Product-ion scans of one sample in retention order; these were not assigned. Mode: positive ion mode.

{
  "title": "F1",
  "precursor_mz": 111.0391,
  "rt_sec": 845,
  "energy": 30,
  "peak_mz": [78.999, 88.005, 97.010],
  "ab": [162, 1000, 174]
}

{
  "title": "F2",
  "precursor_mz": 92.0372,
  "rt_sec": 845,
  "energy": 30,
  "peak_mz": [50.079, 52.019, 55.243, 72.133, 89.002],
  "ab": [132, 1000, 117, 114, 284]
}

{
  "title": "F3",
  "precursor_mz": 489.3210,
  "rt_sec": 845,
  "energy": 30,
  "peak_mz": [95.085, 147.117, 157.100, 159.117, 161.133, 171.118, 173.132, 175.149, 187.148, 189.164, 191.143, 205.121, 207.138, 407.299, 425.304, 453.303, 471.296, 489.318],
  "ab": [712, 688, 544, 812, 703, 586, 1000, 812, 612, 639, 792, 577, 696, 686, 976, 605, 604, 916]
}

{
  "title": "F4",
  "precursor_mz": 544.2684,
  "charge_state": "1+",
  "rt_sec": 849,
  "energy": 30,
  "peak_mz": [107.966, 144.930, 148.932, 234.783, 544.267],
  "ab": [28, 20, 22, 22, 1000]
}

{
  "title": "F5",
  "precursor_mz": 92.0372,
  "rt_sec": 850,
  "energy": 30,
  "peak_mz": [51.552, 52.019, 69.308, 89.002, 92.037],
  "ab": [141, 1000, 141, 177, 200]
}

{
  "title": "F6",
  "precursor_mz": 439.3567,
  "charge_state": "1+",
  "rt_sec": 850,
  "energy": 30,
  "peak_mz": [83.049, 105.070, 161.134, 189.164, 191.180, 203.182, 205.196, 333.791, 439.361],
  "ab": [630, 348, 394, 449, 1000, 438, 452, 361, 500]
}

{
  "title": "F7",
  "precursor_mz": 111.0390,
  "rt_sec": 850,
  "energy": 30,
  "peak_mz": [50.914, 55.055, 78.999, 88.005, 97.010],
  "ab": [74, 88, 248, 1000, 146]
}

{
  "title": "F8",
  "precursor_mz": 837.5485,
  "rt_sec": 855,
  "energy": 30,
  "peak_mz": [429.261, 430.264, 431.276],
  "ab": [1000, 24, 159]
}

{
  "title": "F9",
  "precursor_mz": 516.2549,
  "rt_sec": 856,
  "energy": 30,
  "peak_mz": [76.046, 81.070, 107.967, 126.022, 149.007, 209.119, 320.244, 338.257, 431.277, 462.264, 463.270, 481.281],
  "ab": [55, 56, 1000, 175, 73, 187, 75, 73, 930, 76, 775, 241]
}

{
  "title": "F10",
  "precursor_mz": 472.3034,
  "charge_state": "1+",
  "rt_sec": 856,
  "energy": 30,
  "peak_mz": [431.277],
  "ab": [1000]
}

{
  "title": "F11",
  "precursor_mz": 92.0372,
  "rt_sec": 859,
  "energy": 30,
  "peak_mz": [51.703, 52.019, 52.673, 84.231, 89.002, 92.038],
  "ab": [119, 1000, 140, 138, 451, 122]
}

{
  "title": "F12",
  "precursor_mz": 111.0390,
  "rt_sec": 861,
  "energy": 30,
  "peak_mz": [78.999, 88.005, 97.010],
  "ab": [169, 1000, 159]
}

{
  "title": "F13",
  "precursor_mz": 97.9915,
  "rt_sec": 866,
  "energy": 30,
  "peak_mz": [56.943, 56.965, 69.959, 72.937, 77.999, 81.070, 87.004],
  "ab": [628, 1000, 156, 336, 576, 520, 437]
}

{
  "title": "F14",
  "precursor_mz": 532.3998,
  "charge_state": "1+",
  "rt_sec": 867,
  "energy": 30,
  "peak_mz": [107.967, 126.155, 192.943, 210.799],
  "ab": [1000, 243, 440, 411]
}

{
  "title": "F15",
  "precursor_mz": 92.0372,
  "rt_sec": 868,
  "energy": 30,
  "peak_mz": [52.019, 66.404, 72.062, 89.002],
  "ab": [1000, 126, 122, 417]
}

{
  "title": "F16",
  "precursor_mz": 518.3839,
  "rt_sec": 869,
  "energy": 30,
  "peak_mz": [98.984, 99.901, 110.899, 292.903, 324.086, 340.271, 367.300, 385.311, 465.287, 483.296, 518.380],
  "ab": [92, 91, 79, 78, 110, 116, 276, 198, 1000, 164, 353]
}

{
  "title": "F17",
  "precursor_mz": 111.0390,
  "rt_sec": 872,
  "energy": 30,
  "peak_mz": [78.999, 87.005, 88.005, 93.070, 97.010],
  "ab": [238, 91, 1000, 75, 169]
}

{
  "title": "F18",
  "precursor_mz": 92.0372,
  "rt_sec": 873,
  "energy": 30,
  "peak_mz": [52.019, 89.002],
  "ab": [1000, 399]
}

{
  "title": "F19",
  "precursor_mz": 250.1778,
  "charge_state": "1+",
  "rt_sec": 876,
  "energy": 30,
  "peak_mz": [250.178, 250.238],
  "ab": [1000, 6]
}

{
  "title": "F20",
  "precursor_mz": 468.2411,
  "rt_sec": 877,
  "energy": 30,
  "peak_mz": [67.054, 79.054, 91.055, 105.070, 119.086, 143.085, 209.139, 235.259, 271.042, 358.232, 405.259],
  "ab": [443, 526, 995, 503, 720, 709, 1000, 492, 560, 554, 511]
}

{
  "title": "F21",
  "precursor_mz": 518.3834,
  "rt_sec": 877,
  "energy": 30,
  "peak_mz": [177.164, 465.299, 483.314, 501.322],
  "ab": [551, 722, 1000, 573]
}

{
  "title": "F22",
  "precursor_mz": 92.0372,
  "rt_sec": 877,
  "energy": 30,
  "peak_mz": [52.019, 57.060, 57.110, 63.138, 65.751, 74.317, 76.507, 89.002],
  "ab": [1000, 97, 113, 90, 101, 93, 109, 240]
}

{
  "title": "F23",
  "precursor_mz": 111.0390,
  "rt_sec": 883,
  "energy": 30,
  "peak_mz": [63.952, 78.999, 84.870, 88.005, 97.010],
  "ab": [65, 190, 62, 1000, 131]
}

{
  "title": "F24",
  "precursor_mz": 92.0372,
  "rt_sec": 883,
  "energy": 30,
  "peak_mz": [52.019, 55.632, 67.124, 89.002, 92.037],
  "ab": [1000, 98, 95, 368, 202]
}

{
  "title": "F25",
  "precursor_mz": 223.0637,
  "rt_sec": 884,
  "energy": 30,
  "peak_mz": [57.070, 81.070, 95.086, 121.101, 149.023, 207.033, 209.015, 212.131, 223.064],
  "ab": [78, 67, 65, 92, 107, 177, 75, 64, 1000]
}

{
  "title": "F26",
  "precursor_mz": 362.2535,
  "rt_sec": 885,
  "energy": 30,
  "peak_mz": [75.943, 104.129, 107.967, 109.019, 117.062, 192.944, 209.946],
  "ab": [66, 53, 1000, 55, 60, 137, 124]
}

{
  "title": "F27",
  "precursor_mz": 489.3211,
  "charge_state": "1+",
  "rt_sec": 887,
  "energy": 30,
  "peak_mz": [86.097, 107.085, 116.071, 173.131, 187.148, 191.144, 209.154, 209.768, 318.949, 319.315, 425.304, 462.661, 489.322],
  "ab": [830, 477, 571, 764, 544, 1000, 684, 652, 430, 462, 584, 477, 811]
}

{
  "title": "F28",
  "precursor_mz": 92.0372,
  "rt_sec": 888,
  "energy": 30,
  "peak_mz": [52.019, 65.026, 89.003, 92.037],
  "ab": [1000, 142, 526, 186]
}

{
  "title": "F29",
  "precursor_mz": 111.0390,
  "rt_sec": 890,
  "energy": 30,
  "peak_mz": [55.055, 78.999, 82.037, 88.005, 97.010],
  "ab": [78, 178, 64, 1000, 141]
}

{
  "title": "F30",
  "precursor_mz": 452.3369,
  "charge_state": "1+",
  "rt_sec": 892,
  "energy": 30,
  "peak_mz": [369.061, 381.318, 452.337],
  "ab": [97, 182, 1000]
}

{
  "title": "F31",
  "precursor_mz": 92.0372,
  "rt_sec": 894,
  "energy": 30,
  "peak_mz": [52.019, 60.732, 89.002, 92.037],
  "ab": [1000, 110, 225, 140]
}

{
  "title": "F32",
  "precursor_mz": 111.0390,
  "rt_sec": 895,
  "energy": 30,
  "peak_mz": [54.952, 78.999, 88.005, 97.010],
  "ab": [84, 181, 1000, 196]
}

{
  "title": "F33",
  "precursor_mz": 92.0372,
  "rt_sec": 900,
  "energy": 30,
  "peak_mz": [52.019, 65.026, 73.105, 89.002],
  "ab": [1000, 180, 113, 324]
}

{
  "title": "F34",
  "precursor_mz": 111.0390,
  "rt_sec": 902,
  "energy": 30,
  "peak_mz": [55.054, 79.000, 88.005, 97.010],
  "ab": [94, 163, 1000, 173]
}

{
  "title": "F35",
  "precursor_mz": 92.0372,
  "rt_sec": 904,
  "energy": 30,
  "peak_mz": [52.019, 57.086, 79.997, 89.003],
  "ab": [1000, 120, 119, 351]
}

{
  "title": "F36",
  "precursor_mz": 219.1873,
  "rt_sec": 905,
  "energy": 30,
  "peak_mz": [77.039, 95.049, 105.044, 141.001, 219.189],
  "ab": [144, 209, 226, 301, 1000]
}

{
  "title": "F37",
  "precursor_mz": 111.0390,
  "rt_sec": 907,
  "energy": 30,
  "peak_mz": [78.999, 88.005, 97.009],
  "ab": [147, 1000, 150]
}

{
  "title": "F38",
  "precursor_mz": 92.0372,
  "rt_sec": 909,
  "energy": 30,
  "peak_mz": [52.019, 65.026, 89.002, 92.038],
  "ab": [1000, 163, 315, 178]
}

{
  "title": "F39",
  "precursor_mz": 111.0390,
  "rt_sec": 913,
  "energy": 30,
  "peak_mz": [74.974, 78.999, 88.005, 97.010],
  "ab": [60, 117, 1000, 201]
}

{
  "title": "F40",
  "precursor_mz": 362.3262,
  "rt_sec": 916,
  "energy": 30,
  "peak_mz": [107.967, 140.858, 159.081, 192.944, 277.923, 340.196],
  "ab": [1000, 34, 38, 187, 55, 31]
}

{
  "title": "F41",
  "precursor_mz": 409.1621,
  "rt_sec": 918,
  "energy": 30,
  "peak_mz": [50.284, 59.416, 62.684, 69.764, 86.186, 107.967, 126.716, 201.378, 409.159],
  "ab": [158, 194, 221, 174, 168, 228, 174, 183, 1000]
}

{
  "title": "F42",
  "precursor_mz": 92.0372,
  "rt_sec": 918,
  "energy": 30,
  "peak_mz": [52.019, 68.495, 89.002, 92.037],
  "ab": [1000, 110, 457, 140]
}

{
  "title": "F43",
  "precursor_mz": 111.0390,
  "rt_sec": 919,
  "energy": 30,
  "peak_mz": [70.065, 78.999, 87.004, 88.005, 97.010],
  "ab": [125, 305, 79, 1000, 148]
}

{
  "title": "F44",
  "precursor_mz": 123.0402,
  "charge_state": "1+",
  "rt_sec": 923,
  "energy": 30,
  "peak_mz": [67.054, 81.070],
  "ab": [908, 1000]
}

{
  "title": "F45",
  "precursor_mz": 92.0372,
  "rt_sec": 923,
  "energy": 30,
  "peak_mz": [52.019, 65.027, 89.003, 92.037],
  "ab": [1000, 103, 329, 202]
}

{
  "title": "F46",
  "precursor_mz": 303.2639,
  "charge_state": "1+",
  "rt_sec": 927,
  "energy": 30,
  "peak_mz": [212.229],
  "ab": [1000]
}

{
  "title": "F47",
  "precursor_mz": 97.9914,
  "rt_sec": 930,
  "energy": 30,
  "peak_mz": [56.942, 56.965, 64.887, 72.937, 73.086, 77.999, 81.070, 87.004],
  "ab": [714, 1000, 146, 395, 186, 604, 832, 573]
}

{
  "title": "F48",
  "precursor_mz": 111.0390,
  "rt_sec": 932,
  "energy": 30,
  "peak_mz": [53.945, 78.999, 88.005, 97.010],
  "ab": [40, 244, 1000, 159]
}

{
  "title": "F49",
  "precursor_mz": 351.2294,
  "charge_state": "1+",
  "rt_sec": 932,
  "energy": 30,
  "peak_mz": [81.070, 93.070, 95.086, 109.101, 118.973, 164.996, 199.767, 256.200, 261.220, 279.232, 289.058, 333.209],
  "ab": [825, 508, 959, 643, 540, 639, 552, 508, 718, 1000, 514, 567]
}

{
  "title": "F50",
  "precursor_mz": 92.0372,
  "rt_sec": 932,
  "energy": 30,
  "peak_mz": [52.019, 67.359, 87.793, 89.003, 92.038],
  "ab": [1000, 95, 93, 187, 122]
}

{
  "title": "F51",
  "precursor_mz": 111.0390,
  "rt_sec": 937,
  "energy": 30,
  "peak_mz": [55.054, 60.952, 61.039, 78.999, 88.005, 97.009, 106.059],
  "ab": [58, 48, 61, 280, 1000, 243, 68]
}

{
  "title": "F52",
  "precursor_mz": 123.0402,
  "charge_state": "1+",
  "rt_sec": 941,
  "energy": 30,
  "peak_mz": [81.070, 95.049, 114.113],
  "ab": [1000, 804, 472]
}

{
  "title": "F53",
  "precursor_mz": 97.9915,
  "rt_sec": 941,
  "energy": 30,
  "peak_mz": [56.942, 56.965, 72.937, 77.999, 81.070, 87.004, 90.948],
  "ab": [582, 1000, 191, 677, 586, 507, 250]
}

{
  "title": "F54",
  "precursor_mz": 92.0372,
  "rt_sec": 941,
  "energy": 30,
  "peak_mz": [52.019, 65.026, 89.002, 92.037],
  "ab": [1000, 94, 170, 193]
}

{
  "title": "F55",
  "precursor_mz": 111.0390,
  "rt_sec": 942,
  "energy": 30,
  "peak_mz": [69.071, 76.878, 78.999, 79.022, 88.005, 97.010],
  "ab": [51, 53, 196, 45, 1000, 144]
}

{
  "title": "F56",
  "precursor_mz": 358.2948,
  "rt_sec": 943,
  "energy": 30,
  "peak_mz": [87.217, 129.207, 183.257, 218.626],
  "ab": [853, 838, 828, 1000]
}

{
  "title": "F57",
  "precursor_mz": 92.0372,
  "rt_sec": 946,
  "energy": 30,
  "peak_mz": [52.019, 65.026, 89.002, 92.037],
  "ab": [1000, 88, 177, 144]
}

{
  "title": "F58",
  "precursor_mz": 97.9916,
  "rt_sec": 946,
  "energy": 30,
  "peak_mz": [56.942, 56.965, 62.971, 72.937, 77.999, 81.070, 87.004, 90.948],
  "ab": [687, 1000, 179, 441, 718, 741, 925, 220]
}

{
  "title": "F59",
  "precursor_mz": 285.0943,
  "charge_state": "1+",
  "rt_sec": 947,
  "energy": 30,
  "peak_mz": [107.095, 137.097, 253.069, 268.092, 285.094],
  "ab": [104, 98, 174, 526, 1000]
}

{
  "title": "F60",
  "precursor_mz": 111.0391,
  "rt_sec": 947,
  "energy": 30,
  "peak_mz": [77.999, 78.999, 87.005, 88.005, 97.010],
  "ab": [64, 174, 73, 1000, 165]
}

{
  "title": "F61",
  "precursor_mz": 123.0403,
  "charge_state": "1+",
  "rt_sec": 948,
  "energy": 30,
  "peak_mz": [67.054, 81.070, 95.049, 97.995],
  "ab": [1000, 790, 821, 700]
}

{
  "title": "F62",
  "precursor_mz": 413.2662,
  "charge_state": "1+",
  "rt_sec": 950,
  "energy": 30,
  "peak_mz": [413.266, 413.394],
  "ab": [1000, 8]
}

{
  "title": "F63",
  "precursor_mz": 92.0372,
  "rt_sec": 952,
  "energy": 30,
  "peak_mz": [52.019, 65.026, 75.974, 89.002, 92.037],
  "ab": [1000, 104, 85, 128, 202]
}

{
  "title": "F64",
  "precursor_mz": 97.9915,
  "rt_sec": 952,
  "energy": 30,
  "peak_mz": [56.942, 56.965, 72.937, 77.999, 81.070, 87.004],
  "ab": [708, 890, 383, 825, 786, 1000]
}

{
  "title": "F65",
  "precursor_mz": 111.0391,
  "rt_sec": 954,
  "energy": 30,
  "peak_mz": [67.062, 78.999, 88.005, 97.010],
  "ab": [38, 146, 1000, 146]
}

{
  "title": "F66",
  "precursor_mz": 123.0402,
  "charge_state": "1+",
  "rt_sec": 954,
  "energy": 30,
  "peak_mz": [81.071, 82.927, 83.964],
  "ab": [1000, 752, 993]
}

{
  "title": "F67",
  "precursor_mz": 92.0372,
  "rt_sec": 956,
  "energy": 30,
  "peak_mz": [52.019, 65.026, 79.997, 89.002, 92.037],
  "ab": [1000, 134, 70, 235, 153]
}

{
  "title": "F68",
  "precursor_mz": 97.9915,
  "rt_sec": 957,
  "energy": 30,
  "peak_mz": [55.925, 56.943, 56.965, 72.937, 77.999, 81.070, 87.005, 90.948],
  "ab": [164, 836, 933, 484, 610, 644, 1000, 284]
}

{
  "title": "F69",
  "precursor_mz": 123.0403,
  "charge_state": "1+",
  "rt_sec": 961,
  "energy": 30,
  "peak_mz": [53.984, 81.070],
  "ab": [881, 1000]
}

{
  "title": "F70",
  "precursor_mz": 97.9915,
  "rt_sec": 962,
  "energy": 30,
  "peak_mz": [56.943, 56.965, 68.910, 72.937, 77.002, 77.999, 81.065, 81.070, 87.005],
  "ab": [531, 1000, 167, 446, 170, 795, 149, 922, 652]
}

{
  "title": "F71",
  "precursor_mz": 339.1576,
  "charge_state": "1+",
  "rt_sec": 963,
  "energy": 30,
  "peak_mz": [73.883, 95.086, 339.157],
  "ab": [26, 28, 1000]
}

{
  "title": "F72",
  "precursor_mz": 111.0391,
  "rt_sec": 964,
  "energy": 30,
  "peak_mz": [55.055, 63.973, 69.070, 77.999, 78.999, 84.106, 87.004, 88.005, 97.010],
  "ab": [74, 43, 45, 36, 203, 38, 59, 1000, 160]
}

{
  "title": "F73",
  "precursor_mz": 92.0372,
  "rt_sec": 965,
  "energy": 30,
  "peak_mz": [52.019, 79.997, 89.002, 92.037],
  "ab": [1000, 70, 166, 120]
}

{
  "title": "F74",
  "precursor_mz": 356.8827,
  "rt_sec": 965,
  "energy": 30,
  "peak_mz": [51.403, 107.967, 127.685, 190.602, 210.647],
  "ab": [36, 1000, 36, 34, 33]
}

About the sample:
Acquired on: Thermo Q Exactive Orbitrap
Preparation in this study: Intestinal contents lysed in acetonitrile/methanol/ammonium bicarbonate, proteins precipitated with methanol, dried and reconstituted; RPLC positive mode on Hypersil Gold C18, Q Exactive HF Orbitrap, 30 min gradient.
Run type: pooled QC
Sample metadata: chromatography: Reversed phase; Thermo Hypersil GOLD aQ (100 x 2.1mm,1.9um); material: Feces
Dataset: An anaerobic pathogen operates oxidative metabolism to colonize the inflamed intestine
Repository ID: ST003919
